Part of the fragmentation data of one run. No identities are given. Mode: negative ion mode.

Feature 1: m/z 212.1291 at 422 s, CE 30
92.049 [308]
134.027 [56]
136.042 [230]
141.000 [380]
146.096 [491]
148.112 [999]
156.011 [231]

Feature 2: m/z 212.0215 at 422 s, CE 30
92.049 [304]
136.042 [215]
141.000 [350]
146.096 [448]
148.112 [999]
156.011 [216]
212.025 [50]

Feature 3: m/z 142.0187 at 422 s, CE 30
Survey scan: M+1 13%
90.224 [999]
92.199 [923]
95.436 [921]
108.130 [904]

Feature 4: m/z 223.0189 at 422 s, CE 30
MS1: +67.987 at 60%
141.015 [999]

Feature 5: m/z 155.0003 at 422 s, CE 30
71.870 [156]
72.991 [999]
100.382 [175]

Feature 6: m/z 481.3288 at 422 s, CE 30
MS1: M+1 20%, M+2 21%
109.667 [999]
198.289 [989]
361.019 [911]

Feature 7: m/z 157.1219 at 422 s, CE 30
75.007 [106]
93.052 [120]
98.938 [152]
113.096 [57]
113.925 [702]
145.863 [28]
157.122 [999]

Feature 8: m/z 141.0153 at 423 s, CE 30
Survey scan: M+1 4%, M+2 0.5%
77.686 [831]
113.386 [926]
118.181 [999]
120.780 [817]
133.250 [918]
138.398 [959]

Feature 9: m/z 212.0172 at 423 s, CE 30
92.049 [349]
134.026 [51]
136.042 [206]
141.000 [302]
146.096 [446]
148.112 [999]
156.011 [223]

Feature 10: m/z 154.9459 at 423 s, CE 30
72.991 [75]
102.180 [11]
123.952 [12]
154.946 [999]

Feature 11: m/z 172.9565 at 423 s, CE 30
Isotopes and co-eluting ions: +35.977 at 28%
154.946 [999]
172.956 [202]

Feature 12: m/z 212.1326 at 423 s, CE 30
92.049 [304]
134.027 [56]
136.042 [229]
141.000 [336]
146.096 [473]
148.112 [999]
156.011 [245]

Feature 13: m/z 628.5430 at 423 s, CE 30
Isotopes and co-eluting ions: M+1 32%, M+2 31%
124.452 [767]
144.340 [999]
159.863 [907]
181.572 [888]
236.416 [814]

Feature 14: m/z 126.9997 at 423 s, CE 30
84.220 [999]
109.336 [971]

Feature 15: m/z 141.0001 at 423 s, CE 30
81.848 [842]
108.367 [773]
137.609 [999]

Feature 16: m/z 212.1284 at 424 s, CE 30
92.049 [312]
134.027 [61]
136.042 [203]
141.000 [305]
146.096 [456]
148.112 [999]
156.011 [189]

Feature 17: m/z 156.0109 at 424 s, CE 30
92.049 [460]
156.011 [999]

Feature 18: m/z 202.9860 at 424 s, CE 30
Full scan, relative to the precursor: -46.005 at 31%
132.981 [85]
160.975 [505]
174.991 [999]
202.986 [310]

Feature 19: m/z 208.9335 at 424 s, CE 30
71.011 [96]
127.000 [999]
149.164 [95]
172.956 [136]
175.159 [104]
191.056 [126]
203.021 [169]

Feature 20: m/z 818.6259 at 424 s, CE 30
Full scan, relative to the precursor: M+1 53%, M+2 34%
203.018 [768]
311.329 [952]
512.849 [843]
818.626 [999]

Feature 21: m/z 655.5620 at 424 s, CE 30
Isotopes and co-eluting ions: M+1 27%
200.819 [860]
200.836 [999]
220.148 [802]
336.221 [759]
399.474 [691]

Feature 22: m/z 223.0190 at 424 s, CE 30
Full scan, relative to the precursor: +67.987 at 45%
141.015 [999]

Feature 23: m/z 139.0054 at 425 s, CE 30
90.286 [68]
96.958 [999]
105.549 [67]
139.006 [329]

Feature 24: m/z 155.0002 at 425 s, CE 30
72.991 [999]
130.150 [138]
134.080 [141]

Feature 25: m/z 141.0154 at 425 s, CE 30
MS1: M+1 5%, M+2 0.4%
101.188 [876]
122.498 [921]
132.026 [999]

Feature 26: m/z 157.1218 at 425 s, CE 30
75.007 [130]
89.023 [33]
93.052 [55]
96.975 [34]
98.937 [146]
113.095 [33]
113.925 [743]
157.122 [999]

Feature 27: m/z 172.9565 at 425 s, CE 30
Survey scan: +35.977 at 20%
154.946 [999]
172.956 [195]

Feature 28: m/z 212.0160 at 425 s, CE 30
92.049 [293]
134.027 [48]
136.042 [215]
141.000 [319]
146.096 [496]
148.112 [999]
156.011 [200]

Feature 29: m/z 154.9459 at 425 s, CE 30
72.991 [56]
88.165 [11]
102.704 [11]
154.946 [999]

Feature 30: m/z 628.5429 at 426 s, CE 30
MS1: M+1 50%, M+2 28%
86.849 [642]
152.622 [654]
200.529 [999]
200.547 [910]
220.383 [629]
232.817 [655]
267.746 [629]
323.043 [621]

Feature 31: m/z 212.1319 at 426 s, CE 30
92.049 [326]
134.026 [59]
136.042 [223]
141.000 [322]
146.096 [455]
148.112 [999]
156.011 [271]

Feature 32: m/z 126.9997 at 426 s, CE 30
73.495 [868]
76.658 [999]
88.627 [952]
122.054 [987]

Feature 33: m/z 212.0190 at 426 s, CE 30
92.049 [325]
136.042 [279]
141.000 [370]
146.096 [501]
148.112 [999]
156.011 [233]

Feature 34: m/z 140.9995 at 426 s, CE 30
82.776 [998]
91.276 [999]
101.247 [884]

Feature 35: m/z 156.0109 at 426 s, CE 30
79.979 [21]
92.049 [441]
156.011 [999]

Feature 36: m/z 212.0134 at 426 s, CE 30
92.049 [318]
134.026 [50]
136.042 [217]
141.000 [380]
146.096 [506]
148.112 [999]
156.011 [245]
212.013 [79]

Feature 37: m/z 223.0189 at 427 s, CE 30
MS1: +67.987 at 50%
141.015 [999]

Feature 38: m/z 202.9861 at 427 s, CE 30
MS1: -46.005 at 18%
77.072 [60]
132.980 [110]
160.975 [390]
174.991 [999]
202.987 [428]

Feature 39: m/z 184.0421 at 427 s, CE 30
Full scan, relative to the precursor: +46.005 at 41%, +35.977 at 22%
76.968 [64]
94.979 [32]
107.958 [14]
159.040 [16]
166.032 [105]
174.898 [15]
182.027 [19]
184.042 [999]

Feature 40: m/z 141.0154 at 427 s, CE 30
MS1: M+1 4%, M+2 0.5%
79.901 [999]

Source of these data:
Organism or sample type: Homo sapiens
Mass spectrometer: Thermo Q Exactive Plus Orbitrap
Preparation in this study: 20 uL jejunum supernatant, biphasic liquid-liquid extraction; HILIC and CSH LC-MS/MS in positive and negative modes on Q Exactive Plus; MS-DIAL processing.
Study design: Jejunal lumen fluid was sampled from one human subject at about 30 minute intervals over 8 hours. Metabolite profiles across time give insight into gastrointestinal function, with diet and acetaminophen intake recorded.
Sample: material: jejunum lumen supernatant; time: time point 17; method: CSH, negative mode; factor: Time point 17
Project: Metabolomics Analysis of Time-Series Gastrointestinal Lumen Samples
